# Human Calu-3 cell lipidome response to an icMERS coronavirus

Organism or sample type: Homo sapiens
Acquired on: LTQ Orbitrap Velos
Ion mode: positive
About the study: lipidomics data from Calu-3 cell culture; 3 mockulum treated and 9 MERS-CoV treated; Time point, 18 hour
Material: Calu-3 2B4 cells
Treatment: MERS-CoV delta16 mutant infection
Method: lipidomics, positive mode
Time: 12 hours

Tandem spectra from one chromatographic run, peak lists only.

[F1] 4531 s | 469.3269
HIGH, above 30% of base peak | 329.1927 409.2507 411.2442 451.4380
MID, 10-30% | 427.4406 450.4492 452.3904
LOW, below 10% | 157.1223 213.1560 239.2062 325.2171 330.2901 337.3272 339.2695 395.4683 410.2251 459.7529

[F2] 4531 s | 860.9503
HIGH, above 30% of base peak | 184.0735 300.3265 356.3890 860.9536
MID, 10-30% | 185.0773 282.3157 296.3315 338.3788 352.3941 842.9432
LOW, below 10% | 186.0780 328.3578

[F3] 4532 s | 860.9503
HIGH, above 30% of base peak | 300.2885 356.3980 843.0499 843.9732
MID, 10-30% | 184.0555 338.4089
LOW, below 10% | 185.0199 282.3520 301.3105 328.3719 357.4052 504.4285 575.6247 604.5132 800.7604 801.7401 802.9414 825.8798

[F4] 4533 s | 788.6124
HIGH, above 30% of base peak | 183.9617
MID, 10-30% | 552.7448 770.7718
LOW, below 10% | 603.6810 647.6109 728.6513 729.6271 730.7646 745.5661 769.7661 771.7860

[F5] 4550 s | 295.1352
HIGH, above 30% of base peak | 235.1191 237.1216 277.2292
MID, 10-30% | 253.1169 278.2480
LOW, below 10% | 123.0577 149.1655 159.1393 179.0577 193.1324 207.2579 217.2184 221.1840 234.1008 239.1816 251.2105 259.2407 276.1643

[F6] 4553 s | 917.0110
HIGH, above 30% of base peak | 858.7831 859.4014 898.9013 899.9064
MID, 10-30% | 617.6707 782.6764 831.7258 832.7708 856.7746 857.6983
LOW, below 10% | 602.6473 603.6084 631.5119 632.1802 633.6578 733.6236 783.7376 829.7957 842.9051 879.9459 885.3914 900.7343

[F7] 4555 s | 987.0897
HIGH, above 30% of base peak | 603.6567 687.6947 927.1426 969.0437 969.9408
MID, 10-30% | 689.8150 730.8104 790.5689 899.8229 902.7455 927.8411 929.1532 929.8973 943.2460 944.9623 954.3419
LOW, below 10% | 576.6641 782.6966 905.8830 952.0115 956.8876 970.8629

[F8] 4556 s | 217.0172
HIGH, above 30% of base peak | 157.1579 173.1637
MID, 10-30% | 114.1489 189.2100 199.1681
LOW, below 10% | 115.0604 161.1241 181.1360 200.2249

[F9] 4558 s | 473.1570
HIGH, above 30% of base peak | 195.0361 361.1569 417.2194
MID, 10-30% | 116.9678 237.0828 305.0937
LOW, below 10% | 103.0752 109.1007 181.0832 267.1192 319.1140 341.1588

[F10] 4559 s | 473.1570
HIGH, above 30% of base peak | 237.0132 417.2586
MID, 10-30% | 455.3837
LOW, below 10% | 194.9642 413.3290 415.3399 437.4197 454.4642

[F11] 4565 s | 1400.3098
HIGH, above 30% of base peak | 1383.3995
MID, 10-30% | 1382.4095
LOW, below 10% | 551.6465 578.3046 816.7638 851.2433 886.4565 900.8361 926.9327 961.1097 1064.9882 1092.2166 1096.2434 1147.8876 1173.2133 1227.2352 1315.3346 1341.5767 1373.3527

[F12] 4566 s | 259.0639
HIGH, above 30% of base peak | 216.9991 240.2115 241.1460
MID, 10-30% | 121.1026 157.0336 199.1678 201.0411 212.2439 215.2276 216.1486 223.1543 242.2611 244.1125
LOW, below 10% | 135.1628 143.0591 156.1348 165.2044 177.1035 185.1996 189.1175 200.2383 205.0874

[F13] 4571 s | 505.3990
HIGH, above 30% of base peak | 487.4977
MID, 10-30% | 445.4017 447.2976 488.4940 497.1801
LOW, below 10% | 393.3306 411.2308 429.0611 443.4606 444.7430 446.1555 459.5372 461.3637 462.3156 463.4129 469.4370 486.6617

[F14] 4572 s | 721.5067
HIGH, above 30% of base peak | 356.4299
LOW, below 10% | 184.0241 703.0091 703.8768

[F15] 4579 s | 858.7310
HIGH, above 30% of base peak | 184.0219
MID, 10-30% | 602.5148 798.7350 799.8055 840.8298
LOW, below 10% | 474.4310 478.4681 504.4372 574.7959 575.9943 601.7249 622.8644 773.8060 801.0253 841.8185

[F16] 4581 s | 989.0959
HIGH, above 30% of base peak | 689.8148 989.1029
MID, 10-30% | 603.7354 605.7109 687.7726 971.0342 971.9690
LOW, below 10% | 577.7242 661.7743 691.7946 715.8561 765.1389 904.5639 924.4399 928.8075 929.7728 931.1404 945.7134 947.2299 952.8439 953.6385 972.9018

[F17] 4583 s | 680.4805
HIGH, above 30% of base peak | 622.7717 624.5029 662.5750 663.5850
MID, 10-30% | 521.7389 595.4017 620.6282 623.4773
LOW, below 10% | 356.3927 520.7181 522.7344 550.5876 551.9647 552.7795 568.4920 591.7012 603.5356 617.6417 619.7530 638.2803 644.6310 645.7598

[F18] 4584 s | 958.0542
HIGH, above 30% of base peak | 659.7394 899.7565 901.0114 941.2284 942.1697
MID, 10-30% | 576.4752 603.5242 631.7464 796.6034 812.8851 874.5457 898.7615 901.9427 923.1870 924.0788
LOW, below 10% | 577.5370 647.9875 675.6689 768.9946 850.9438 873.4805 929.1393

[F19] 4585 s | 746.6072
HIGH, above 30% of base peak | 183.9416 605.5727 703.5330
MID, 10-30% | 728.6896
LOW, below 10% | 623.5982 686.6608 704.6191 729.6238

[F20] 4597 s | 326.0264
HIGH, above 30% of base peak | 224.9791 266.0061 266.9897
LOW, below 10% | 222.9941 223.9784

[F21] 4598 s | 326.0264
HIGH, above 30% of base peak | 266.1138 307.2196 308.2426 309.1921
MID, 10-30% | 193.2234 263.2657 265.1392 267.0825 268.1438 284.1760
LOW, below 10% | 137.0536 181.0606 183.0404 237.1388 251.2412 252.2516 269.2586 281.1563 282.3427 291.2759 298.3327 317.0864

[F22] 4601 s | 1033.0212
HIGH, above 30% of base peak | 973.0720 973.8297 974.9514 983.9473 999.9095 1015.3162 1016.0801
MID, 10-30% | 711.4882 772.8392 811.7426 833.1386 884.8035 919.9943 936.2625 948.1272 949.0568 952.7578 967.3708 989.3964 997.4131 998.1608 1014.4351

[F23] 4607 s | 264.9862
HIGH, above 30% of base peak | 222.9769 264.9869
MID, 10-30% | 221.9928 223.9785 247.2421
LOW, below 10% | 97.1009 207.0036 241.9878

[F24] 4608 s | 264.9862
HIGH, above 30% of base peak | 247.2329
MID, 10-30% | 205.0243 246.2137
LOW, below 10% | 95.1103 123.1596 135.1311 149.1550 151.1781 163.1317 165.1304 177.1790 181.1415 207.1419 219.2342 229.2783 248.2055

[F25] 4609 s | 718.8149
HIGH, above 30% of base peak | 184.0734 718.8159
LOW, below 10% | 577.5180

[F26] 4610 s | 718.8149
HIGH, above 30% of base peak | 183.9543 577.5840 700.7157
MID, 10-30% | 658.8222 659.6978 660.8279 701.7187
LOW, below 10% | 463.4733 578.5345 633.8148 682.6317 683.6854

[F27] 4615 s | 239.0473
HIGH, above 30% of base peak | 116.9681 138.0007 179.0272 195.0364 196.0399 197.0408
MID, 10-30% | 117.9713 162.0006 180.9952
LOW, below 10% | 134.9789 180.0113 182.1544

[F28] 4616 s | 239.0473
HIGH, above 30% of base peak | 178.9682 194.9915 196.0009
MID, 10-30% | 197.0054 221.1654
LOW, below 10% | 182.1658 220.1273 222.1601

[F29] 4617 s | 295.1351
HIGH, above 30% of base peak | 277.2362
MID, 10-30% | 179.1759 235.1455 237.2040 278.1984
LOW, below 10% | 123.1488 149.1280 181.1711 193.1807 207.1869 217.2337 221.2283 223.1393 234.2484 249.2229 253.1789 267.2853

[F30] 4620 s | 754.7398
HIGH, above 30% of base peak | 392.3766 695.4679 696.7362
MID, 10-30% | 393.3582 394.4704 571.6417 613.7254 736.6469 737.5894
LOW, below 10% | 363.3838 364.3155 365.3261 391.4421 481.5071 495.5173 509.5544 523.4993 572.5297 611.5747 657.7477 669.5585 711.6265
